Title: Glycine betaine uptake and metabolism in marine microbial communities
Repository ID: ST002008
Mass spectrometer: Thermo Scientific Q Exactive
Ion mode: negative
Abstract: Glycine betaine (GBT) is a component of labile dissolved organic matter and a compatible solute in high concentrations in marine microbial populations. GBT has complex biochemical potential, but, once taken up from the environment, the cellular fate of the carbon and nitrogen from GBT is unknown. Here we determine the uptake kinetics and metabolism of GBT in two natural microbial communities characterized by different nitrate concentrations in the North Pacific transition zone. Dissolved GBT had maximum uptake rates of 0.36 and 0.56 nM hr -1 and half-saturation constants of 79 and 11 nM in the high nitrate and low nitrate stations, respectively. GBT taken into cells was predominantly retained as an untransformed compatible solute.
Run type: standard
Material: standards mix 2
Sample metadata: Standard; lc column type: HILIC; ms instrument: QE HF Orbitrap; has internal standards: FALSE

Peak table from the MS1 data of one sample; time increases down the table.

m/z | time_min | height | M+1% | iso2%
114.0186 | 11.78 | 1.5e5 | - | -
210.0591 | 11.78 | 1.2e5 | - | -
103.9978 | 11.80 | 4.2e5 | - | -
145.0610 | 11.80 | 1.9e5 | - | -
238.9487 | 11.80 | 1.6e5 | - | -
72.0079 | 11.80 | 1.2e5 | - | -
280.1044 | 11.80 | 1.2e5 | - | -
146.0240 | 11.80 | 8.4e4 | - | -
214.0804 | 11.81 | 1.3e5 | - | -
122.0349 | 11.83 | 3.2e5 | - | -
211.0374 | 11.83 | 2.7e5 | - | -
110.0349 | 11.83 | 2.1e5 | - | -
228.0038 | 11.83 | 1.8e5 | - | -
208.9494 | 11.83 | 7.6e4 | - | -
186.0780 | 11.84 | 3.0e5 | - | -
175.0616 | 11.84 | 2.5e5 | - | -
341.1094 | 11.84 | 2.4e5 | - | -
161.0452 | 11.84 | 1.7e5 | - | -
117.9277 | 11.84 | 1.0e5 | - | -
241.9234 | 11.84 | 8.3e4 | - | -
61.9983 | 11.86 | 2.3e5 | - | -
331.1152 | 11.86 | 1.9e5 | - | -
88.0028 | 11.86 | 1.5e5 | - | -
155.9996 | 11.86 | 1.4e5 | - | -
80.9156 | 11.86 | 8.3e4 | - | -
61.0270 | 11.87 | 3.2e5 | - | -
60.9745 | 11.87 | 1.5e5 | - | -
215.0739 | 11.89 | 1.5e5 | - | -
121.0396 | 11.89 | 8.6e4 | - | -
157.0511 | 11.92 | 4.4e5 | - | -
133.0511 | 11.92 | 3.8e5 | - | -
61.0359 | 11.92 | 2.8e5 | - | -
173.0452 | 11.92 | 2.2e5 | - | -
114.9351 | 11.92 | 2.1e5 | - | -
189.0773 | 11.92 | 1.8e5 | - | -
190.0729 | 11.92 | 1.5e5 | - | -
144.0559 | 11.92 | 1.4e5 | - | -
199.1699 | 11.94 | 1.4e5 | - | -
205.1594 | 11.95 | 3.6e5 | - | -
228.0000 | 11.95 | 1.9e5 | - | -
171.1384 | 11.97 | 1.5e5 | - | -
60.8696 | 11.98 | 7.6e5 | - | -
131.0353 | 11.98 | 5.2e5 | - | -
198.0781 | 11.98 | 2.0e5 | - | -
186.0252 | 11.98 | 1.4e5 | - | -
89.0232 | 12.00 | 1.5e5 | - | -
188.9539 | 12.00 | 1.4e5 | - | -
96.0080 | 12.00 | 1.1e5 | - | -
60.9779 | 12.01 | 1.7e5 | - | -
88.0392 | 12.03 | 4.9e5 | - | -
214.9334 | 12.03 | 1.1e5 | - | -
152.0014 | 12.04 | 6.4e5 | - | -
60.9575 | 12.04 | 2.4e5 | - | -
191.9818 | 12.06 | 1.7e5 | - | -
60.9736 | 12.06 | 1.4e5 | - | -
115.0026 | 12.06 | 1.3e5 | - | -
184.0067 | 12.06 | 1.2e5 | - | -
61.0268 | 12.08 | 3.1e5 | - | -
386.0364 | 12.08 | 1.4e5 | - | -
134.0463 | 12.11 | 1.6e5 | - | -
162.0666 | 12.11 | 1.3e5 | - | -
340.0498 | 12.11 | 1.2e5 | - | -
114.9351 | 12.12 | 2.7e5 | - | -
107.9331 | 12.12 | 7.7e4 | - | -
203.0557 | 12.14 | 6.5e5 | - | -
177.0775 | 12.14 | 1.3e5 | - | -
186.0253 | 12.22 | 3.1e5 | - | -
128.0343 | 12.22 | 3.1e5 | - | -
61.9986 | 12.22 | 1.9e5 | - | -
228.0030 | 12.22 | 1.9e5 | - | -
192.9719 | 12.22 | 1.6e5 | - | -
102.0549 | 12.23 | 3.6e5 | - | -
61.0272 | 12.23 | 3.3e5 | - | -
284.2682 | 12.23 | 1.1e5 | - | -
121.0509 | 12.25 | 4.1e5 | - | -
147.0668 | 12.25 | 3.0e5 | - | -
168.0272 | 12.25 | 1.1e5 | - | -
136.0507 | 12.28 | 4.4e5 | - | -
163.0618 | 12.28 | 4.4e5 | - | -
122.0349 | 12.28 | 4.2e5 | - | -
123.0553 | 12.28 | 3.4e5 | - | -
540.0549 | 12.28 | 3.1e5 | - | -
189.0776 | 12.28 | 2.5e5 | - | -
96.0080 | 12.28 | 2.1e5 | - | -
63.9995 | 12.28 | 1.5e5 | - | -
61.0045 | 12.30 | 3.3e5 | - | -
60.7634 | 12.30 | 1.5e5 | - | -
60.8696 | 12.31 | 6.4e5 | - | -
227.9986 | 12.31 | 2.1e5 | - | -
256.9467 | 12.31 | 1.4e5 | - | -
214.0808 | 12.31 | 1.2e5 | - | -
68.0130 | 12.33 | 6.2e5 | - | -
92.0242 | 12.33 | 5.7e5 | - | -
171.0669 | 12.33 | 5.6e5 | - | -
159.0668 | 12.33 | 4.0e5 | - | -
150.0665 | 12.33 | 3.5e5 | - | -
114.0186 | 12.33 | 2.2e5 | - | -
111.0552 | 12.33 | 2.2e5 | - | -
265.0796 | 12.33 | 2.0e5 | - | -
121.0509 | 12.34 | 6.1e5 | - | -
